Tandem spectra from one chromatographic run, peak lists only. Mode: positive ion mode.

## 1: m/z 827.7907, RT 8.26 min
773.918 (2), 810.456 (7), 810.628 (6), 810.788 (2), 818.265 (1), 824.964 (4), 825.121 (4), 825.287 (4), 825.404 (2), 827.792 (100)

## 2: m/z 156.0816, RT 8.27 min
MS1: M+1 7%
41.038 (1), 56.051 (10), 66.037 (3), 68.053 (4), 81.047 (8), 82.055 (19), 83.064 (62), 93.048 (35), 95.062 (8), 110.075 (100), 111.058 (1)

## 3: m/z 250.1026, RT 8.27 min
43.016 (5), 55.059 (5), 56.052 (8), 57.035 (5), 67.043 (5), 68.049 (5), 81.047 (8), 82.053 (14), 83.064 (27), 84.086 (11), 86.994 (5), 88.023 (5), 93.045 (49), 95.065 (5), 97.033 (19), 100.041 (5), 101.061 (8), 110.074 (100), 136.066 (14), 168.109 (8), 186.120 (11), 250.103 (11)

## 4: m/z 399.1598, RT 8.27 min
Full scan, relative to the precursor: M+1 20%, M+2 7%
56.051 (6), 61.010 (2), 69.036 (3), 74.061 (4), 84.050 (2), 97.030 (35), 102.057 (31), 136.066 (75), 145.035 (3), 163.044 (4), 232.086 (1), 250.101 (100), 264.102 (2), 298.109 (7)

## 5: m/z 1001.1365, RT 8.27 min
86.103 (5), 97.029 (3), 102.057 (3), 136.066 (5), 147.118 (3), 226.143 (2), 250.101 (16), 267.013 (2), 270.820 (2), 273.810 (2), 288.045 (2), 289.739 (2), 289.894 (3), 293.097 (2), 293.355 (2), 293.699 (2), 296.195 (2), 298.111 (3), 299.819 (3), 662.109 (3), 745.057 (3), 1001.138 (100)

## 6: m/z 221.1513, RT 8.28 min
48.941 (43), 71.071 (50), 72.087 (43), 77.038 (43), 78.102 (43), 83.003 (43), 84.087 (50), 85.032 (43), 87.032 (50), 87.877 (43), 88.039 (50), 91.054 (43), 92.130 (43), 130.068 (100), 132.037 (50), 138.938 (43), 146.075 (43), 148.081 (43), 187.097 (100), 189.098 (100), 203.130 (100), 204.127 (100)

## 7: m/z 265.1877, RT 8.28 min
81.045 (50), 84.080 (50), 86.097 (25), 101.103 (25), 102.055 (25), 110.063 (25), 116.073 (25), 118.937 (25), 122.077 (100), 136.063 (25), 140.965 (25), 144.057 (50), 149.031 (25), 184.078 (25), 186.966 (25), 187.979 (75), 196.972 (75), 204.985 (25), 205.974 (25), 212.096 (25), 223.986 (100), 230.078 (25)

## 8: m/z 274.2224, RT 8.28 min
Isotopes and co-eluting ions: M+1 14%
58.061 (33), 60.048 (33), 72.083 (33), 81.047 (33), 84.084 (100), 102.052 (33), 112.115 (100), 114.094 (67), 122.074 (33), 129.142 (33), 136.068 (33), 137.106 (33), 140.107 (33), 143.053 (33), 144.104 (100), 158.964 (33), 168.997 (67), 171.081 (33), 181.973 (33), 186.993 (33), 200.137 (100), 257.202 (100)

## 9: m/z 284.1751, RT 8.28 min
71.012 (20), 86.097 (60), 86.994 (20), 102.976 (20), 110.072 (40), 112.084 (20), 126.056 (20), 136.068 (60), 136.938 (20), 145.064 (20), 147.116 (20), 152.028 (20), 180.904 (17), 184.028 (17), 184.223 (17), 184.939 (17), 193.063 (20), 194.046 (40), 206.033 (20), 224.965 (100), 225.127 (20), 270.191 (20)

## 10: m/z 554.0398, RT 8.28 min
69.065 (50), 70.068 (50), 84.044 (50), 102.071 (50), 147.121 (50), 211.080 (50), 213.102 (50), 253.128 (100), 298.058 (50), 307.371 (50), 343.221 (50), 369.084 (43), 370.194 (43), 370.863 (43), 373.126 (50), 376.094 (50), 379.319 (43), 408.200 (50), 433.133 (50), 438.005 (50), 456.076 (50), 554.033 (50)

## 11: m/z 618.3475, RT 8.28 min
61.011 (50), 84.082 (100), 86.107 (50), 87.101 (50), 104.054 (100), 106.052 (50), 114.061 (50), 120.066 (50), 129.105 (100), 130.105 (50), 131.062 (50), 167.115 (50), 208.124 (50), 213.127 (50), 221.837 (50), 226.111 (50), 237.950 (50), 240.138 (50), 278.190 (50), 319.749 (50), 456.217 (50), 468.321 (50)

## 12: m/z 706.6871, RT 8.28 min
70.067 (50), 84.085 (50), 86.098 (100), 102.050 (50), 129.105 (100), 187.078 (50), 239.951 (100), 341.154 (50), 349.659 (50), 389.242 (50), 411.734 (50), 422.168 (50), 438.258 (100), 462.806 (50), 462.942 (50), 484.288 (50), 560.290 (50), 561.997 (50), 570.257 (50), 583.359 (50), 592.666 (50), 704.412 (100)

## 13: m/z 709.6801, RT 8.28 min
60.046 (21), 70.068 (8), 84.049 (10), 86.098 (10), 101.074 (10), 102.057 (31), 104.054 (8), 106.050 (91), 129.107 (11), 217.090 (14), 635.155 (10), 635.354 (17), 655.569 (100), 655.774 (72), 655.976 (58), 656.181 (10), 658.163 (10), 661.169 (10), 661.368 (36), 661.570 (26), 707.246 (34), 707.395 (30)

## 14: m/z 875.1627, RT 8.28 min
106.050 (42), 235.106 (28), 619.335 (28), 655.576 (42), 655.771 (85), 655.969 (99), 656.177 (28), 661.173 (28), 661.390 (28), 661.567 (28), 671.304 (28), 704.815 (28), 707.384 (42), 707.538 (42), 745.425 (28), 745.667 (28), 788.948 (42), 807.781 (42), 810.612 (55), 822.451 (42), 830.956 (42), 875.172 (100)

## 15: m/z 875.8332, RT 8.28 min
78.937 (10), 82.884 (10), 86.096 (10), 126.912 (10), 242.126 (10), 309.125 (10), 377.193 (10), 452.341 (10), 538.709 (10), 561.938 (10), 694.818 (10), 699.389 (10), 704.897 (10), 707.253 (10), 729.932 (10), 777.847 (10), 807.426 (10), 810.436 (21), 815.858 (10), 827.791 (10), 836.455 (10), 875.834 (100)

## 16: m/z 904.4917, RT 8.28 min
117.948 (25), 126.034 (25), 131.882 (25), 184.070 (25), 202.874 (25), 222.954 (25), 308.091 (25), 430.158 (25), 528.328 (25), 698.108 (25), 707.530 (25), 759.573 (25), 778.141 (25), 810.436 (25), 810.620 (50), 833.149 (25), 833.490 (25), 853.629 (25), 856.432 (25), 875.501 (50), 875.838 (100), 876.154 (75)

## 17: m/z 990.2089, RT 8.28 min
102.058 (50), 184.076 (100), 249.033 (50), 325.136 (100), 424.820 (50), 458.228 (50), 470.255 (100), 487.184 (100), 635.166 (100), 649.266 (50), 660.551 (50), 745.126 (50), 795.423 (50), 810.436 (50), 811.360 (50), 828.123 (50), 869.449 (50), 875.060 (50), 878.356 (50), 904.517 (100), 904.729 (100), 964.510 (100)

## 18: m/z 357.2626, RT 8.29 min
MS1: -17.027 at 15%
70.071 (50), 78.978 (50), 84.085 (50), 142.094 (100), 150.057 (50), 169.100 (50), 179.131 (50), 201.996 (50), 214.819 (100), 218.894 (50), 225.028 (43), 228.996 (43), 229.168 (100), 230.857 (43), 234.729 (43), 241.246 (43), 243.932 (43), 247.253 (43), 255.115 (43), 262.775 (43), 263.310 (43), 321.911 (50)

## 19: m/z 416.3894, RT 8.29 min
46.068 (33), 50.925 (29), 71.086 (67), 111.055 (67), 129.059 (100), 175.119 (67), 184.074 (33), 225.180 (33), 235.048 (33), 252.152 (33), 255.198 (29), 257.173 (29), 262.841 (29), 262.968 (29), 265.273 (29), 266.127 (29), 266.949 (29), 269.077 (29), 269.861 (29), 272.869 (33), 372.057 (33), 399.240 (33)

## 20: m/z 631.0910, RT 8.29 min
70.067 (100), 72.083 (50), 107.961 (50), 116.094 (50), 121.048 (50), 130.066 (50), 147.126 (50), 152.929 (50), 169.140 (50), 192.243 (50), 195.808 (50), 217.080 (50), 224.108 (50), 325.154 (50), 344.908 (50), 428.001 (50), 428.135 (50), 436.239 (50), 497.255 (50), 529.922 (50), 532.990 (50), 564.089 (50)

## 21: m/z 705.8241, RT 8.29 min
69.070 (50), 84.045 (50), 86.102 (50), 102.051 (50), 104.053 (50), 129.111 (50), 130.087 (50), 159.074 (50), 186.049 (50), 229.083 (50), 240.090 (50), 244.143 (50), 262.192 (50), 304.086 (50), 354.940 (50), 483.204 (50), 555.765 (50), 559.897 (50), 582.260 (50), 591.169 (50), 607.965 (100), 613.027 (100)

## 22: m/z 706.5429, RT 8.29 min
70.067 (100), 84.044 (25), 86.098 (50), 102.053 (50), 106.055 (25), 121.034 (25), 129.113 (25), 140.054 (25), 147.111 (25), 184.082 (50), 199.146 (25), 217.076 (25), 258.708 (25), 357.186 (25), 389.234 (25), 393.195 (25), 427.219 (25), 437.705 (25), 569.281 (50), 608.928 (50), 675.900 (50), 700.330 (50)

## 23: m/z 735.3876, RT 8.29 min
70.066 (50), 106.058 (25), 129.067 (25), 165.964 (25), 284.853 (25), 301.233 (25), 314.892 (25), 341.181 (25), 486.292 (25), 516.837 (25), 562.618 (25), 574.083 (50), 575.916 (25), 581.304 (25), 610.344 (25), 611.765 (25), 655.782 (25), 655.962 (25), 656.181 (25), 656.840 (25), 706.096 (50), 706.406 (100)

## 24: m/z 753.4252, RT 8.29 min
61.972 (25), 141.028 (25), 183.078 (25), 201.858 (25), 246.866 (25), 317.832 (25), 424.516 (25), 502.522 (25), 570.572 (25), 605.327 (25), 626.838 (25), 655.379 (25), 656.167 (25), 676.215 (25), 684.363 (25), 696.379 (25), 705.961 (50), 706.237 (25), 706.544 (25), 706.943 (25), 717.215 (25), 753.420 (100)

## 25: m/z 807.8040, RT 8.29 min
72.078 (50), 86.096 (50), 145.871 (50), 187.066 (50), 231.004 (50), 324.225 (50), 366.381 (50), 378.138 (50), 455.518 (50), 530.181 (50), 605.476 (50), 665.350 (50), 675.320 (50), 698.996 (50), 706.406 (50), 726.958 (50), 753.150 (50), 753.447 (100), 753.609 (50), 753.829 (100), 754.049 (50), 807.814 (100)

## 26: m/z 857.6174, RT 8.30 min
70.068 (33), 86.094 (33), 129.099 (33), 180.805 (33), 184.080 (33), 200.109 (33), 204.099 (33), 217.132 (33), 327.096 (33), 351.232 (33), 416.926 (33), 611.654 (33), 670.344 (33), 672.004 (67), 702.943 (33), 705.969 (67), 706.114 (33), 706.271 (33), 706.547 (33), 710.108 (33), 726.367 (33), 828.289 (100)

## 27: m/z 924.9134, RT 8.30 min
86.099 (67), 101.079 (33), 360.660 (33), 376.015 (33), 409.686 (33), 434.705 (33), 447.750 (33), 472.870 (33), 488.271 (33), 546.264 (33), 595.283 (33), 595.698 (33), 616.104 (33), 691.096 (33), 703.667 (33), 705.972 (33), 713.704 (33), 736.447 (33), 793.320 (33), 828.309 (100), 828.447 (67), 828.782 (67)

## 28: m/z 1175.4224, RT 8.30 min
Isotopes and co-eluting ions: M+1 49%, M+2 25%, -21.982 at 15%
56.949 (1), 70.032 (1), 110.953 (1), 118.111 (1), 183.213 (1), 193.986 (1), 320.737 (1), 339.371 (1), 394.411 (1), 455.170 (1), 464.076 (1), 560.829 (1), 565.401 (1), 649.384 (1), 681.557 (1), 696.842 (1), 706.107 (1), 828.309 (1), 924.714 (1), 924.906 (2), 925.116 (1), 1175.431 (100)

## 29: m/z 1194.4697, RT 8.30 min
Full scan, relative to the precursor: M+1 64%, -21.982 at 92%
104.077 (4), 163.064 (4), 168.067 (4), 204.101 (4), 222.107 (18), 259.102 (4), 325.134 (9), 333.863 (4), 366.150 (9), 384.166 (18), 501.508 (9), 546.231 (9), 649.205 (9), 708.274 (9), 870.340 (13), 924.727 (9), 1014.420 (9), 1032.377 (18), 1175.421 (100), 1175.985 (9), 1176.433 (22), 1194.486 (50)

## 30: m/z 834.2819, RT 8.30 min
84.046 (4), 86.098 (4), 204.093 (6), 253.757 (4), 282.068 (2), 283.058 (2), 286.830 (2), 289.105 (2), 298.155 (2), 301.045 (2), 305.300 (2), 307.142 (2), 355.080 (8), 356.074 (4), 520.316 (4), 579.141 (4), 697.351 (4), 729.742 (4), 739.704 (4), 831.625 (4), 832.112 (4), 834.282 (100)

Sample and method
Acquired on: ABI Sciex 6600 TripleTOF
Preparation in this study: Cells extracted with acetonitrile:methanol:water 2:2:1 with labeled internal standards, homogenized, sonicated, dried, reconstituted in 50% acetonitrile; HILIC (BEH Amide) UPLC with TripleTOF 6600 IDA, positive mode.
Study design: Untargeted metabolomics of MCF-7 breast cancer cells comparing control cells with YEATS4 knockdown cells. The study tests how this histone crotonylation reader affects fatty acid metabolism. Pooled QC samples were also run.
This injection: run type: pooled QC; material: Breast cancer cells; chromatography: Reversed phase; ACQUITY UPLC BEH Amide (100 x 2.1mm,1.7um); treatment: quality control
Title: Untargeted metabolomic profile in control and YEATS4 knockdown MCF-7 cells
